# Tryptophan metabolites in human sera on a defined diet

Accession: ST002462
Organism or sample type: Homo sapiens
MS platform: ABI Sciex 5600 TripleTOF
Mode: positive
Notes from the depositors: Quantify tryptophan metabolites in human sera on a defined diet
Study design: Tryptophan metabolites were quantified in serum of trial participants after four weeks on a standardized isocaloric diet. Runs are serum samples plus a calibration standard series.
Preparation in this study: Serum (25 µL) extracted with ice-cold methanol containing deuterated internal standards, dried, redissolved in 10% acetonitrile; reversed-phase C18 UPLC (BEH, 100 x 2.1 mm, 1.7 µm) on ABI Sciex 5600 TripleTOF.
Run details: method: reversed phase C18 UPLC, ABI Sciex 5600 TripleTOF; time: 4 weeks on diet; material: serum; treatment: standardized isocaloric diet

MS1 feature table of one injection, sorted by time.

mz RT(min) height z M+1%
239.173 3.80 3.0e2 - -
384.350 3.80 2.9e2 - -
91.061 3.80 2.8e2 - -
177.110 3.80 2.6e2 - -
94.072 3.80 1.9e2 - -
288.934 3.80 1.9e2 - -
270.922 3.80 1.8e2 - -
236.199 3.80 1.7e2 - -
174.130 3.80 1.6e2 - -
96.052 3.80 1.4e2 - -
90.514 3.80 1.4e2 - -
183.160 3.80 1.3e2 - -
172.993 3.80 1.3e2 - -
156.092 3.80 1.2e2 - -
113.070 3.80 1.0e2 - -
111.089 3.80 1.0e2 - -
175.131 3.80 7.0e1 - -
163.092 3.84 3.5e2 - -
135.093 3.84 2.5e2 - -
153.106 3.84 1.5e2 - -
234.117 3.84 7.4e1 - -
210.946 3.87 3.4e2 - -
212.997 3.87 1.3e2 - -
258.915 3.87 9.5e1 - -
156.084 3.87 9.5e1 - -
163.958 3.87 8.7e1 - -
102.063 3.87 8.0e1 - -
108.053 3.87 7.8e1 - -
101.949 3.87 7.7e1 - -
243.910 3.87 6.9e1 - -
161.113 3.87 5.3e1 - -
83.066 3.87 4.8e1 - -
210.136 3.87 4.6e1 - -
168.121 3.87 4.5e1 - -
282.312 3.87 4.2e1 - -
131.963 3.87 3.9e1 - -
231.146 3.91 4.4e2 - -
173.144 3.91 2.4e2 - -
127.088 3.91 8.1e1 - -
197.149 3.91 5.6e1 - -
190.127 3.91 4.2e1 - -
146.075 3.95 2.5e2 - -
309.878 3.95 5.4e1 - -
147.091 3.95 3.8e1 - -
167.088 3.99 1.4e2 - -
235.196 3.99 1.2e2 - -
172.009 3.99 7.2e1 - -
150.090 3.99 4.0e1 - -
190.953 4.03 2.8e2 - -
371.147 4.03 2.6e2 - -
126.971 4.03 2.2e2 - -
220.204 4.03 2.0e2 - -
225.282 4.03 1.9e2 - -
130.097 4.03 1.8e2 - -
111.973 4.03 1.7e2 - -
155.098 4.03 1.6e2 - -
367.345 4.03 1.6e2 - -
230.128 4.03 1.2e2 - -
199.190 4.03 1.2e2 - -
327.117 4.03 1.1e2 - -
179.126 4.03 1.1e2 - -
170.102 4.03 1.1e2 - -
383.340 4.03 1.0e2 - -
161.987 4.03 1.0e2 - -
212.906 4.03 9.9e1 - -
167.123 4.03 9.1e1 - -
104.080 4.03 8.8e1 - -
143.950 4.03 8.8e1 - -
111.126 4.03 8.0e1 - -
193.109 4.03 6.2e1 - -
198.101 4.03 5.9e1 - -
100.047 4.03 5.7e1 - -
270.311 4.03 5.6e1 - -
148.949 4.03 5.2e1 - -
134.083 4.03 5.1e1 - -
72.085 4.07 3.0e2 - -
201.130 4.07 2.0e2 - -
170.135 4.07 8.8e1 - -
70.070 4.07 4.4e1 - -
68.998 4.07 4.3e1 - -
81.039 4.07 3.0e1 - -
95.092 4.10 5.0e2 - -
141.104 4.10 4.7e2 - -
105.078 4.10 3.0e2 - -
138.069 4.10 2.4e2 - -
203.124 4.10 1.6e2 - -
125.070 4.10 1.5e2 - -
144.079 4.10 1.3e2 - -
124.051 4.10 1.2e2 - -
271.292 4.10 1.1e2 - -
79.060 4.10 9.8e1 - -
135.058 4.10 9.0e1 - -
93.077 4.10 8.8e1 - -
131.129 4.10 8.4e1 - -
223.193 4.10 6.0e1 - -
83.946 4.10 5.9e1 - -
150.144 4.10 5.8e1 - -
135.129 4.10 4.9e1 - -
122.091 4.10 4.1e1 - -
186.976 4.14 3.9e2 - -
87.051 4.14 3.7e2 - -
137.073 4.14 3.6e2 - -
109.074 4.14 1.7e2 - -
155.122 4.14 1.3e2 - -
81.076 4.14 1.2e2 - -
109.110 4.14 9.7e1 - -
279.193 4.14 7.9e1 - -
119.098 4.14 7.1e1 - -
190.128 4.14 6.3e1 - -
88.083 4.14 4.7e1 - -
104.966 4.14 4.5e1 - -
74.943 4.14 3.9e1 - -
184.905 4.14 3.9e1 - -
217.128 4.18 5.3e2 - -
236.966 4.18 4.9e2 - -
110.070 4.18 4.2e2 - -
101.973 4.18 3.9e2 - -
165.070 4.18 3.7e2 - -
313.178 4.18 3.5e2 - -
157.981 4.18 3.3e2 - -
129.066 4.18 3.0e2 - -
143.048 4.18 2.9e2 - -
117.969 4.18 2.8e2 - -
153.069 4.18 2.8e2 - -
191.955 4.18 2.7e2 - -
258.126 4.18 2.6e2 - -
239.116 4.18 2.5e2 - -
131.980 4.18 2.5e2 - -
139.052 4.18 2.3e2 - -
171.167 4.18 2.1e2 - -
151.124 4.18 1.9e2 - -
167.933 4.18 1.8e2 - -
84.004 4.18 1.8e2 - -
100.121 4.18 1.8e2 - -
146.949 4.18 1.7e2 - -
125.106 4.18 1.7e2 - -
153.142 4.18 1.6e2 - -
142.134 4.18 1.6e2 - -
213.144 4.18 1.3e2 - -
132.015 4.18 1.3e2 - -
86.102 4.18 1.2e2 - -
122.975 4.18 1.2e2 - -
189.976 4.18 1.2e2 - -
84.087 4.18 1.2e2 - -
91.512 4.18 6.3e1 - -
75.951 4.18 5.7e1 - -
83.055 4.22 4.3e1 - -
153.106 4.26 1.6e2 - -
211.116 4.30 1.2e2 - -
156.117 4.33 3.7e2 - -
305.193 4.33 3.2e2 - -
283.208 4.33 2.4e2 - -
139.088 4.33 2.1e2 - -
128.118 4.33 1.7e2 - -
195.136 4.33 7.6e1 - -
275.920 4.37 2.4e2 - -
220.205 4.37 1.7e2 - -
219.087 4.37 1.0e2 - -
217.884 4.37 1.0e2 - -
202.976 4.37 8.7e1 - -
125.978 4.37 8.4e1 - -
161.985 4.37 8.0e1 - -
221.175 4.37 6.6e1 - -
186.130 4.37 5.8e1 - -
259.920 4.37 5.7e1 - -
138.000 4.37 5.6e1 - -
84.952 4.37 4.1e1 - -
160.148 4.41 4.7e2 - -
126.066 4.41 2.2e2 - -
107.058 4.41 1.3e2 - -
243.911 4.41 1.2e2 - -
139.021 4.41 1.1e2 - -
185.004 4.41 6.8e1 - -
152.083 4.41 6.7e1 - -
148.949 4.41 5.0e1 - -
135.057 4.41 4.3e1 - -
186.167 4.41 4.2e1 - -
88.081 4.41 3.4e1 - -
97.974 4.45 3.7e2 - -
384.347 4.45 1.7e2 - -
209.104 4.45 1.7e2 - -
167.934 4.45 1.6e2 - -
209.963 4.45 1.2e2 - -
109.037 4.45 1.1e2 - -
165.108 4.45 1.1e2 - -
201.029 4.45 1.1e2 - -
225.982 4.45 1.0e2 - -
157.100 4.45 7.8e1 - -
115.097 4.45 6.4e1 - -
121.111 4.45 5.8e1 - -
137.110 4.49 3.2e2 - -
155.121 4.49 2.7e2 - -
95.093 4.49 1.9e2 - -
119.097 4.49 1.4e2 - -
167.086 4.49 1.0e2 - -
140.002 4.49 8.0e1 - -
111.972 4.49 6.3e1 - -
79.004 4.49 5.4e1 - -
105.965 4.49 4.9e1 - -
150.142 4.49 3.5e1 - -
208.966 4.53 3.7e2 - -
182.135 4.53 3.3e2 - -
123.066 4.53 2.6e2 - -
125.108 4.53 2.4e2 - -
381.326 4.53 1.2e2 - -
159.131 4.53 1.0e2 - -
108.053 4.53 8.2e1 - -
141.996 4.53 7.1e1 - -
126.976 4.56 2.7e2 - -
180.119 4.56 2.4e2 - -
181.105 4.56 1.6e2 - -
188.090 4.56 1.3e2 - -
261.157 4.56 1.1e2 - -
211.165 4.56 8.6e1 - -
129.983 4.56 8.2e1 - -
218.950 4.56 6.9e1 - -
158.018 4.56 6.5e1 - -
75.049 4.56 4.0e1 - -
172.115 4.64 1.5e2 - -
84.003 4.64 1.4e2 - -
116.983 4.64 8.8e1 - -
143.091 4.64 8.3e1 - -
98.104 4.68 4.4e2 - -
116.117 4.68 3.4e2 - -
355.150 4.68 2.2e2 - -
241.279 4.68 2.2e2 - -
129.081 4.68 1.9e2 - -
107.094 4.68 1.7e2 - -
235.195 4.68 1.7e2 - -
270.311 4.68 1.1e2 - -
118.133 4.68 1.0e2 - -
207.197 4.68 1.0e2 - -
135.057 4.68 9.8e1 - -
221.213 4.68 9.1e1 - -
178.139 4.68 8.1e1 - -
156.118 4.68 6.8e1 - -
115.085 4.72 1.2e2 - -
154.981 4.72 7.3e1 - -
235.124 4.72 6.0e1 - -
203.074 4.76 1.9e2 - -
130.097 4.76 1.6e2 - -
225.096 4.76 1.5e2 - -
152.086 4.76 1.4e2 - -
185.100 4.76 1.4e2 - -
160.111 4.76 1.4e2 - -
125.997 4.76 7.2e1 - -
135.938 4.76 5.2e1 - -
180.083 4.79 4.5e2 - -
185.147 4.79 4.2e2 - -
212.113 4.79 2.8e2 - -
158.132 4.79 2.7e2 - -
371.360 4.79 1.7e2 - -
351.345 4.79 1.3e2 - -
199.122 4.79 1.1e2 - -
271.294 4.79 9.1e1 - -
303.920 4.79 8.4e1 - -
202.128 4.79 3.9e1 - -
205.108 4.83 2.0e2 - -
236.193 4.83 1.4e2 - -
465.503 4.83 1.3e2 - -
168.119 4.83 1.2e2 - -
413.316 4.83 1.0e2 - -
327.118 4.83 9.2e1 - -
103.965 4.83 7.6e1 - -
273.199 4.83 7.5e1 - -
215.996 4.83 6.4e1 - -
149.074 4.83 6.4e1 - -
212.903 4.83 5.8e1 - -
174.096 4.83 5.4e1 - -
184.905 4.83 5.3e1 - -
171.118 4.87 3.6e2 - -
195.121 4.87 3.6e2 - -
187.079 4.87 1.3e2 - -
258.916 4.87 1.1e2 - -
181.114 4.87 1.0e2 - -
369.395 4.87 9.9e1 - -
218.951 4.87 9.7e1 - -
217.881 4.87 8.6e1 - -
168.085 4.87 6.6e1 - -
109.036 4.87 6.6e1 - -
339.307 4.87 6.2e1 - -
297.289 4.87 5.8e1 - -
181.950 4.87 5.8e1 - -
146.946 4.87 4.9e1 - -
279.126 4.91 2.7e2 1 28
358.246 4.91 2.6e2 - -
91.061 4.91 2.4e2 - -
243.162 4.91 1.9e2 - -
371.147 4.91 1.6e2 - -
383.339 4.91 1.4e2 - -
191.955 4.91 1.1e2 - -
202.972 4.91 8.2e1 - -
185.003 4.91 5.4e1 - -
262.888 4.95 1.3e2 - -
200.149 4.95 5.7e1 - -
196.932 4.95 5.5e1 - -
151.090 4.99 4.8e2 - -
123.092 4.99 3.8e2 - -
213.132 4.99 2.2e2 - -
259.144 4.99 1.8e2 - -
137.072 4.99 1.4e2 - -
327.116 4.99 1.3e2 - -
172.150 4.99 9.1e1 - -
200.093 4.99 6.7e1 - -
151.937 4.99 5.6e1 - -
165.106 5.02 1.2e2 - -
125.976 5.02 7.1e1 - -
241.133 5.06 1.0e2 - -
253.208 5.06 7.4e1 - -
129.066 5.10 2.5e2 - -
327.240 5.14 5.9e2 - -
166.102 5.14 5.0e2 - -
391.331 5.14 3.9e2 1 29
349.227 5.14 3.3e2 - -
371.363 5.14 2.1e2 - -
371.147 5.14 1.8e2 - -
225.282 5.14 1.7e2 - -
384.346 5.14 1.3e2 - -
163.091 5.14 6.5e1 - -
167.102 5.18 3.9e2 - -
155.095 5.18 1.1e2 - -
165.079 5.18 7.2e1 - -
200.098 5.18 5.6e1 - -
237.141 5.18 4.6e1 - -
91.513 5.18 4.5e1 - -
83.946 5.18 4.4e1 - -
215.149 5.22 4.8e2 - -
126.977 5.22 3.2e2 - -
335.165 5.22 3.1e2 - -
236.962 5.22 2.7e2 - -
128.981 5.22 1.6e2 - -
107.958 5.22 1.5e2 - -
158.133 5.22 1.5e2 - -
145.968 5.22 1.5e2 - -
261.159 5.22 1.5e2 - -
180.119 5.22 1.3e2 - -
90.954 5.22 1.3e2 - -
100.940 5.22 1.3e2 - -
223.122 5.22 1.2e2 - -
111.973 5.22 1.2e2 - -
221.176 5.22 1.2e2 - -
239.263 5.22 1.1e2 - -
172.994 5.22 9.9e1 - -
135.958 5.22 9.7e1 - -
133.041 5.22 9.1e1 - -
129.983 5.22 9.0e1 - -
94.073 5.22 8.8e1 - -
200.113 5.22 8.4e1 - -
125.071 5.22 8.0e1 - -
271.295 5.22 7.8e1 - -
123.055 5.22 7.5e1 - -
155.017 5.22 6.9e1 - -
195.967 5.22 4.4e1 - -
71.934 5.25 2.4e2 - -
119.097 5.25 8.6e1 - -
138.000 5.25 8.4e1 - -
79.005 5.25 3.7e1 - -
220.136 5.29 4.1e2 - -
94.973 5.29 3.3e2 - -
117.969 5.29 3.0e2 - -
111.053 5.29 2.6e2 - -
131.980 5.29 2.1e2 - -
172.115 5.29 2.0e2 - -
102.022 5.29 1.2e2 - -
160.979 5.29 1.2e2 - -
185.106 5.33 6.6e1 - -
148.950 5.33 5.2e1 - -
245.160 5.37 8.9e1 - -
142.099 5.41 6.4e2 - -
145.063 5.41 6.3e2 - -
95.093 5.41 5.7e2 - -
213.135 5.41 5.0e2 - -
283.148 5.41 4.3e2 - -
86.103 5.41 4.3e2 - -
105.078 5.41 3.6e2 - -
267.210 5.41 2.3e2 - -
81.075 5.41 2.0e2 - -
79.060 5.41 1.4e2 - -
167.088 5.41 1.2e2 - -
77.044 5.41 5.8e1 - -
85.035 5.41 5.0e1 - -
255.202 5.41 4.3e1 - -
131.130 5.45 5.1e1 - -
154.102 5.48 1.1e2 - -
128.118 5.52 2.5e2 - -
138.068 5.52 1.1e2 - -
174.129 5.52 9.9e1 - -
215.995 5.52 6.8e1 - -
123.091 5.56 5.5e2 - -
151.090 5.56 5.1e2 - -
246.170 5.56 2.4e2 - -
141.106 5.56 2.0e2 - -
209.139 5.56 1.5e2 - -
122.092 5.56 8.7e1 - -
124.051 5.56 7.5e1 - -
125.107 5.60 5.9e2 - -
135.093 5.60 4.5e2 - -
107.095 5.60 2.2e2 - -
85.001 5.60 9.7e1 - -
235.121 5.60 6.4e1 - -
